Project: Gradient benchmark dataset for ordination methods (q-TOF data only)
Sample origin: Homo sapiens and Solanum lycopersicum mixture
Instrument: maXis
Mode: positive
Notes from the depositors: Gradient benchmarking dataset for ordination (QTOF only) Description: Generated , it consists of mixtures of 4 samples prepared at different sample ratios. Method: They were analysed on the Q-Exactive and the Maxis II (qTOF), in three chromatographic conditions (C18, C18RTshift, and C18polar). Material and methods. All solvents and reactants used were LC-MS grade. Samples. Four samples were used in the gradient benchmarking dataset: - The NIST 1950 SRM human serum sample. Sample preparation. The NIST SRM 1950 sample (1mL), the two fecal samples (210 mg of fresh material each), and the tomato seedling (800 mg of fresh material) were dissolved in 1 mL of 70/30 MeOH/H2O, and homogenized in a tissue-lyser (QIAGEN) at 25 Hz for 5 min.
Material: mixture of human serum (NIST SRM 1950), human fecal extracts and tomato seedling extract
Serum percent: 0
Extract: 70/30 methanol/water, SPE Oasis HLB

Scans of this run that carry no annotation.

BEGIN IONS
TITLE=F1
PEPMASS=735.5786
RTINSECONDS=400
135.1152 103
149.1322 219
163.1471 127
177.1626 88
195.1375 179
203.1776 68
209.1530 69
245.2260 100
249.1853 148
263.1991 101
323.2718 259
341.2839 198
359.2939 999
360.2983 280
END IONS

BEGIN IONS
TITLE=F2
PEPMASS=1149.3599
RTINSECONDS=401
163.1474 44
341.2825 93
357.2788 86
359.2938 999
360.2967 237
399.2874 574
400.2922 102
557.4124 53
755.5282 375
756.5321 174
757.5388 57
773.5388 151
774.5417 87
1113.8219 46
END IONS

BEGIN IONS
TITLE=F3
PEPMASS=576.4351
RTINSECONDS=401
135.1132 177
149.1315 307
163.1511 134
181.1233 131
195.1375 313
249.1855 172
260.0556 227
263.2007 175
359.2957 630
360.3047 147
381.2719 169
399.2881 999
400.2893 168
482.2883 133
END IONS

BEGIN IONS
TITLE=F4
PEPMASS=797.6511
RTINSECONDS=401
169.0272 89
177.1637 108
189.1629 124
203.1795 102
215.1799 103
243.2105 102
257.2274 332
285.2602 100
313.2757 127
359.2924 97
367.3354 211
385.3463 999
386.3486 298
443.3504 96
END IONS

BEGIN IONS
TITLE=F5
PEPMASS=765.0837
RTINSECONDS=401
149.1335 100
163.1489 72
177.1646 75
195.1381 108
209.1526 65
263.2016 60
323.2739 93
341.2813 139
359.2951 622
360.2995 124
381.2757 206
382.2802 79
399.2863 999
400.2896 316
END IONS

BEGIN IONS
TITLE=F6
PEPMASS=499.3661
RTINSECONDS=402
98.9815 101
100.0410 97
155.0111 175
156.0645 87
184.0753 90
397.2428 186
415.2526 488
433.2645 793
451.2728 960
452.2778 120
469.3666 999
470.3661 393
497.3220 142
497.3588 262
END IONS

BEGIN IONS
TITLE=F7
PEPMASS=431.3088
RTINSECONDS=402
133.0988 634
147.1162 575
149.0944 840
151.0720 658
161.1324 651
173.1326 465
187.1484 451
255.2108 961
273.2201 780
281.2242 551
299.2374 999
395.2991 397
413.3059 652
429.3211 739
END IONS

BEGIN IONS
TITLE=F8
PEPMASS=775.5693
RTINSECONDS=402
149.1341 41
323.2745 22
359.2928 123
360.2991 35
385.3452 24
396.3149 32
399.2863 999
400.2891 330
401.2914 56
429.3088 61
433.2651 67
755.5243 36
772.4919 46
773.5189 46
END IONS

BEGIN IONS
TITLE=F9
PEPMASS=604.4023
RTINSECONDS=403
95.0837 101
156.0474 906
157.0498 155
173.0720 182
184.0415 772
201.0693 335
229.1541 999
230.1591 82
269.1287 133
297.1215 120
332.1619 187
415.2555 123
433.2617 128
434.2679 89
END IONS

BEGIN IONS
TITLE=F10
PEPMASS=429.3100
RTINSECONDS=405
115.0359 691
133.0994 390
147.1151 519
149.0958 999
151.0746 682
159.1160 367
161.1296 438
173.1318 421
251.1774 574
269.1890 623
287.1990 821
299.2370 718
395.2947 436
411.2852 375
END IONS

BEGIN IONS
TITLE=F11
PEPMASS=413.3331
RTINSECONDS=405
119.0818 45
123.0797 45
135.0780 81
147.1132 93
149.0963 92
151.0749 999
152.0818 85
165.0910 105
177.0913 106
191.1073 300
192.1095 55
203.1081 56
203.1356 49
205.1237 105
END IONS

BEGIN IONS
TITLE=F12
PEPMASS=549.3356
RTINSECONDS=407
180.1014 174
181.1056 17
229.1696 42
244.1588 13
255.1526 14
257.1647 999
258.1682 180
259.1736 16
422.2415 49
423.2562 19
505.3181 11
547.3200 10
547.3854 12
END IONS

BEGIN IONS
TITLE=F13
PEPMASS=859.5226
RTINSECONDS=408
175.1150 267
199.0934 224
313.2819 277
399.3291 328
412.2770 498
413.3747 999
423.2457 291
424.2761 275
437.2003 318
472.3503 258
483.3369 242
553.3182 356
663.3237 318
857.3918 250
END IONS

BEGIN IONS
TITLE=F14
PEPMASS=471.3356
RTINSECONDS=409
93.0668 400
110.0800 382
121.0626 498
161.1321 433
164.0866 353
165.0911 750
199.1070 382
205.1199 501
213.0874 357
213.1623 397
255.2065 429
321.2701 999
322.2730 454
438.3116 390
END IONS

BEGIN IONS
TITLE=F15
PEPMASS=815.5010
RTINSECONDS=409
139.1101 447
193.0803 412
209.0802 628
336.2068 412
353.1992 417
387.2276 427
399.3271 467
400.3315 823
471.3470 959
472.3651 477
501.3143 417
502.2144 457
552.5424 999
797.5440 452
END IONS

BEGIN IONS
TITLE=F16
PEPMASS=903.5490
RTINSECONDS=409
151.0734 202
178.0963 132
209.0782 128
262.1683 156
263.1426 130
429.3214 214
455.3171 127
457.3232 125
470.3388 180
471.3441 999
472.3396 258
473.2901 161
499.3766 143
857.4710 130
END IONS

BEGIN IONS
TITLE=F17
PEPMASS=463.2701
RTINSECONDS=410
93.0684 84
121.1016 81
145.1005 76
147.1145 78
149.0953 999
150.0992 157
151.0760 171
155.0660 90
165.0896 81
189.1254 110
191.1071 87
251.0787 76
401.2802 98
463.2699 183
END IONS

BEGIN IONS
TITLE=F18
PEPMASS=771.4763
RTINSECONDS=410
155.0708 16
219.1115 13
319.1793 13
337.1175 13
337.1718 19
397.2683 13
471.3466 17
472.3476 23
473.3550 15
507.2960 18
623.3937 16
624.4068 20
768.5004 14
771.4868 999
END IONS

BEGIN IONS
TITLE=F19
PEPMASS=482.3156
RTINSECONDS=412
149.0946 76
155.0083 233
159.1131 71
173.1301 225
187.1480 145
191.1064 56
191.1801 82
203.1754 61
233.1530 92
247.1696 149
310.3097 252
341.3031 999
342.3114 147
437.3400 49
END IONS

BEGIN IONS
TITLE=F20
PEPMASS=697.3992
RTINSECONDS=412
115.0522 575
122.0234 588
193.0811 753
279.2373 876
320.2287 581
380.2061 636
389.1730 554
433.2608 677
524.5068 999
525.4976 561
611.2968 766
639.4030 780
640.4224 889
695.4615 883
END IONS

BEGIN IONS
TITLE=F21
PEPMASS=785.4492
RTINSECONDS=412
121.1030 258
134.0954 249
137.1000 416
147.1176 260
173.1384 291
184.0732 999
223.0970 342
319.2150 260
353.2010 331
395.1723 252
409.1110 258
433.2914 249
482.3174 263
727.4656 291
END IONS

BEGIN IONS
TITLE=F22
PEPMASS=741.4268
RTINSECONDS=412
103.0414 574
175.1535 535
180.0931 632
207.1230 625
297.0707 567
307.2187 593
319.2122 729
323.2545 857
339.2280 999
381.1863 722
437.3433 612
683.4224 690
683.4700 684
684.4393 754
END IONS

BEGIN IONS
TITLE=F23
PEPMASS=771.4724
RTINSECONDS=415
163.1460 14
339.2692 32
357.2791 57
358.2834 23
359.2930 16
375.2901 29
397.2717 999
398.2743 224
399.2812 34
449.2561 54
450.2598 18
768.5312 15
END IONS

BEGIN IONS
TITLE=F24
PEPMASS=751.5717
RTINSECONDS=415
135.1159 61
147.1162 45
161.1314 66
175.1466 47
195.1378 43
229.1586 34
321.2580 59
339.2684 276
340.2712 89
357.2784 999
358.2820 280
359.2893 54
375.2888 162
376.2918 44
END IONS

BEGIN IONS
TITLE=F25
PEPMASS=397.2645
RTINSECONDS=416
81.0665 719
105.0682 503
107.0840 874
119.0830 741
133.1003 496
135.1178 522
147.1210 371
155.0654 640
161.1331 492
163.1496 341
215.1823 590
253.2014 337
340.2680 378
395.3596 999
END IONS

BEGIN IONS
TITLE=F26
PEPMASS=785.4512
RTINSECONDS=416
184.0748 94
357.2726 54
397.2755 145
398.2757 68
413.2383 185
414.2377 62
431.2485 492
432.2546 83
447.2203 45
449.2568 999
450.2592 184
455.3156 51
727.4586 78
728.4715 39
END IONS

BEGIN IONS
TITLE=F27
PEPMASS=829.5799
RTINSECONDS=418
155.0741 17
357.2810 23
397.2666 53
398.2737 29
409.2291 32
431.2319 19
439.1949 29
440.1985 21
449.2541 26
450.2573 18
455.3129 999
456.3163 258
457.2276 32
457.3282 90
END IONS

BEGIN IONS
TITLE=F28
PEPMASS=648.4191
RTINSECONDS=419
103.0379 706
121.0632 196
131.0683 120
147.0659 224
165.0911 327
175.0932 178
191.0983 205
207.1261 161
219.1224 163
235.1198 146
247.2053 999
248.2139 120
291.2325 858
292.2288 251
END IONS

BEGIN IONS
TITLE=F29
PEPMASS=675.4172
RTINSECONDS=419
103.0377 614
121.0653 278
131.0717 161
133.0842 185
147.0628 300
147.0781 267
163.1122 155
165.0933 219
209.1189 149
247.2063 999
251.1469 179
273.2184 191
291.2295 492
672.3679 170
END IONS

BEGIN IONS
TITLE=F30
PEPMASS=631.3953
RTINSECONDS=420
89.0586 221
103.0378 954
104.0414 152
121.0648 571
135.0785 358
147.0780 493
163.1137 261
175.0951 360
191.0859 212
221.1425 185
247.2068 999
248.2097 344
279.0818 161
291.2309 784
END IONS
